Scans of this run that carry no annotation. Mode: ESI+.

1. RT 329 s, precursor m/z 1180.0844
169.0982 32
183.1491 71
198.1209 32
207.1127 20
211.1439 44
226.1183 100
226.1560 22
233.1314 23
268.1668 35
323.1679 36
324.2305 31
354.1721 22
367.2334 31
408.2561 22
410.2422 36
436.2555 42
453.2403 33
480.3118 22
511.2863 40
566.3245 20
578.3080 21
911.5044 28

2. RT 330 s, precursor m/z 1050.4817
169.1318 22
183.1495 66
197.1268 17
198.1263 24
211.1432 41
212.1475 21
226.1181 100
227.1173 16
268.1663 27
323.1704 32
339.2135 19
340.1857 17
354.1806 25
410.2431 22
436.2578 31
453.2450 18
473.2376 16
511.2899 17
549.3356 19
566.3316 19
578.3016 18
578.3353 19

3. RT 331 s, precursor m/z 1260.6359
115.0865 14
169.0988 16
169.1318 21
198.1226 13
207.1128 15
226.1185 100
226.1554 13
282.1835 14
323.1676 26
363.1627 14
367.2340 13
415.2479 18
436.2587 41
453.2442 20
549.3408 14
553.3230 15
566.3295 17
572.8209 13
624.3711 19
713.4003 16
788.4347 14
911.4846 13

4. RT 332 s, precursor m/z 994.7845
169.1319 18
183.1474 48
198.1255 25
207.1131 20
211.1427 43
226.1180 100
227.1194 17
228.1299 14
243.1479 15
245.1299 18
323.1676 21
354.1780 40
367.2392 17
410.2351 15
426.2354 15
436.2563 15
452.2146 15
453.2479 16
473.2372 24
566.3220 16
624.3616 18
776.4659 15

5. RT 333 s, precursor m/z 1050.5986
115.0844 19
136.0727 17
169.0964 13
169.1286 12
183.1503 25
198.1218 14
205.1171 11
211.1457 33
226.1196 100
268.1636 17
282.1790 15
318.1426 14
327.1640 13
354.1782 13
410.2409 23
426.2416 12
436.2567 19
453.2432 21
511.2874 13
566.3406 13
624.3676 35
776.4935 13

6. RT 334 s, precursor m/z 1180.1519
169.1339 18
183.1468 65
197.1247 20
198.1230 29
211.1420 42
226.1202 100
226.1563 26
323.1701 30
339.2027 18
339.2453 17
367.2339 21
410.2400 43
436.2527 44
453.2450 22
549.3254 17
624.3644 27
636.2996 18
677.3888 17
712.4030 20
776.4661 20
911.4883 30
1059.6105 18

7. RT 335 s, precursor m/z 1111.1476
183.1459 47
198.1245 33
205.1201 18
211.1438 69
226.1180 100
245.1328 21
260.1048 29
282.1862 29
323.1706 57
324.2288 25
339.2045 20
340.1588 25
363.1690 24
367.2270 19
410.2346 18
436.2519 29
511.2806 33
566.3373 18
572.3240 20
624.3698 31
911.4952 19
1059.6161 27

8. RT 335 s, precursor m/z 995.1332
115.0888 19
120.0797 17
169.0958 25
169.1328 19
183.1500 54
198.1263 20
211.1447 46
226.1176 100
227.1041 23
233.1299 26
243.1489 18
268.1650 20
318.1478 20
323.1764 22
327.1632 17
340.1587 19
354.1757 17
410.2375 31
436.2543 29
470.2430 18
624.3772 27
776.4622 17

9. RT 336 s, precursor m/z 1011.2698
86.0982 17
110.0731 15
120.0792 21
197.1281 20
198.1209 24
200.1397 31
211.1466 36
226.1183 100
227.1196 24
233.1266 15
245.1254 14
261.1190 22
268.1646 34
340.1646 24
368.2361 16
382.2430 13
388.1628 17
408.2655 13
410.2376 15
436.2580 30
578.2985 14
785.4393 17

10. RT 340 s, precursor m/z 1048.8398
110.0715 21
136.0742 26
169.0973 16
183.1508 39
197.1280 24
198.1228 18
211.1429 25
217.1362 20
226.1185 100
268.1662 16
339.1986 17
379.1893 16
397.2127 17
410.2440 36
426.2375 23
436.2539 25
453.2438 28
480.3155 18
566.3236 16
676.3723 16
677.3994 16
912.4998 17

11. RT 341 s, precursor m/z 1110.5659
115.0835 20
169.0956 32
169.1318 16
183.1490 31
198.1248 21
211.1472 25
226.1176 100
323.1770 25
324.1731 18
340.1629 17
354.1739 34
363.1646 16
367.2333 23
396.2244 17
410.2323 27
436.2575 38
437.2164 16
453.2400 20
474.2730 17
480.3156 16
493.2812 16
906.5041 16

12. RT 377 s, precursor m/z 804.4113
124.0773 10
134.0607 14
140.0690 7
152.0686 14
170.0786 9
188.0950 6
189.0198 7
206.1001 8
294.0744 7
339.2893 100
340.2918 17
480.3120 10
540.3106 8
546.3147 6
558.3166 71
559.3256 30
588.3360 15
606.3356 13
608.3425 7
734.4861 7
763.0334 6
768.3772 7

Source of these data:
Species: Homo sapiens
Mass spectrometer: maXis
Run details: extract: methanol-water (4:1); clinical group: healthy; method: positive ESI, C18 RP-UPLC, maXis Impact, 5 uL injection; material: breast milk
